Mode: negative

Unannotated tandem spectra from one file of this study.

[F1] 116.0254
  ion 65.014: 319
  ion 89.015: 283
  ion 90.009: 314
  ion 99.926: 1000
  ion 116.026: 310

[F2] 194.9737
  ion 65.014: 60
  ion 106.041: 1000
  ion 194.973: 102

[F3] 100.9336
  ion 69.008: 6
  ion 83.931: 91
  ion 100.934: 1000

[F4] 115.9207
  ion 65.014: 273
  ion 89.014: 274
  ion 90.009: 118
  ion 99.926: 1000
  ion 115.920: 828

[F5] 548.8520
  ion 56.208: 201
  ion 60.637: 162
  ion 63.852: 164
  ion 70.300: 1000
  ion 85.110: 165
  ion 168.751: 154
  ion 204.686: 162
  ion 259.464: 148
  ion 340.926: 168
  ion 465.810: 147

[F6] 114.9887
  ion 86.994: 87
  ion 99.926: 134
  ion 102.989: 1000

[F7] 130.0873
  ion 69.298: 1000
  ion 97.223: 131
  ion 108.682: 109

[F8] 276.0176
  ion 58.958: 72
  ion 87.925: 65
  ion 102.949: 308
  ion 128.072: 64
  ion 134.915: 124
  ion 186.022: 1000
  ion 192.895: 52
  ion 220.889: 57
  ion 230.012: 57
  ion 248.022: 89

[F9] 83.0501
  ion 67.018: 317
  ion 83.050: 1000

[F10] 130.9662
  ion 90.971: 125
  ion 118.966: 1000

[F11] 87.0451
  ion 50.361: 45
  ion 51.833: 50
  ion 52.441: 44
  ion 58.126: 44
  ion 59.985: 41
  ion 69.511: 347
  ion 69.524: 335
  ion 73.257: 47
  ion 74.578: 42
  ion 87.045: 1000

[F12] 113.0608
  ion 57.435: 797
  ion 66.276: 681
  ion 71.704: 1000
  ion 99.735: 650

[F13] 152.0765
  ion 96.961: 161
  ion 112.956: 1000
  ion 140.952: 67
  ion 152.076: 205

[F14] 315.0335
  ion 72.009: 128
  ion 83.954: 239
  ion 87.925: 273
  ion 103.920: 167
  ion 112.956: 113
  ion 127.944: 508
  ion 171.934: 92
  ion 225.038: 1000
  ion 243.049: 176
  ion 287.040: 104

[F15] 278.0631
  ion 59.926: 65
  ion 69.062: 1000
  ion 115.122: 49
  ion 134.032: 59
  ion 194.889: 102

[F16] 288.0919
  ion 69.065: 1000
  ion 79.056: 76
  ion 179.818: 74
  ion 218.866: 71
  ion 242.086: 240
  ion 257.141: 56

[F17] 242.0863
  ion 56.922: 194
  ion 69.943: 477
  ion 70.037: 793
  ion 70.053: 982
  ion 107.915: 130
  ion 126.039: 170
  ion 136.977: 106
  ion 152.055: 411
  ion 159.960: 193
  ion 242.087: 1000

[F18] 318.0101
  ion 98.957: 303
  ion 114.952: 1000
  ion 116.050: 43
  ion 123.951: 91
  ion 142.947: 468
  ion 184.008: 43
  ion 244.010: 62
  ion 262.019: 194
  ion 290.015: 86

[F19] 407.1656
  ion 50.062: 69
  ion 68.975: 1000
  ion 70.904: 232
  ion 81.030: 66
  ion 127.870: 77
  ion 143.865: 87
  ion 241.904: 133
  ion 282.144: 62
  ion 363.939: 58
  ion 395.155: 65

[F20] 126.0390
  ion 51.944: 125
  ion 71.001: 132
  ion 82.939: 122
  ion 98.858: 117
  ion 114.951: 1000
  ion 117.944: 120
  ion 119.910: 116
  ion 126.039: 660

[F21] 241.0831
  ion 69.016: 1000
  ion 86.953: 91
  ion 112.931: 86
  ion 113.051: 83
  ion 212.933: 70
  ion 238.763: 77

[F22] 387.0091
  ion 87.925: 186
  ion 103.920: 180
  ion 126.039: 1000

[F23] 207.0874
  ion 75.003: 177
  ion 87.925: 158
  ion 103.920: 118
  ion 106.943: 85
  ion 118.993: 300
  ion 125.873: 491
  ion 127.870: 1000
  ion 162.839: 364
  ion 162.982: 223
  ion 163.846: 67

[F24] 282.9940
  ion 57.034: 80
  ion 114.951: 1000
  ion 156.962: 83
  ion 162.988: 139
  ion 165.004: 97
  ion 190.983: 92
  ion 192.999: 180
  ion 195.014: 87
  ion 208.993: 465
  ion 211.009: 85

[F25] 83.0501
  ion 69.833: 170
  ion 81.034: 1000
  ion 83.050: 266

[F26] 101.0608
  ion 65.019: 220
  ion 101.060: 1000

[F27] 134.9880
  ion 70.098: 412
  ion 90.998: 1000
  ion 91.912: 75
  ion 94.993: 88
  ion 122.895: 163
  ion 122.959: 433

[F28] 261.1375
  ion 53.003: 459
  ion 99.925: 567
  ion 118.053: 500
  ion 122.025: 601
  ion 165.043: 617
  ion 166.046: 889
  ion 175.132: 505
  ion 180.066: 930
  ion 181.070: 1000
  ion 182.051: 492

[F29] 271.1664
  ion 51.596: 98
  ion 52.897: 93
  ion 69.196: 103
  ion 69.380: 1000
  ion 94.471: 96
  ion 95.498: 91
  ion 97.223: 114
  ion 102.315: 98
  ion 184.670: 109
  ion 246.180: 100

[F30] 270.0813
  ion 53.944: 176
  ion 70.014: 1000
  ion 81.967: 175
  ion 108.974: 166
  ion 139.027: 153
  ion 180.953: 151
  ion 186.881: 166
  ion 214.854: 332
  ion 231.115: 142
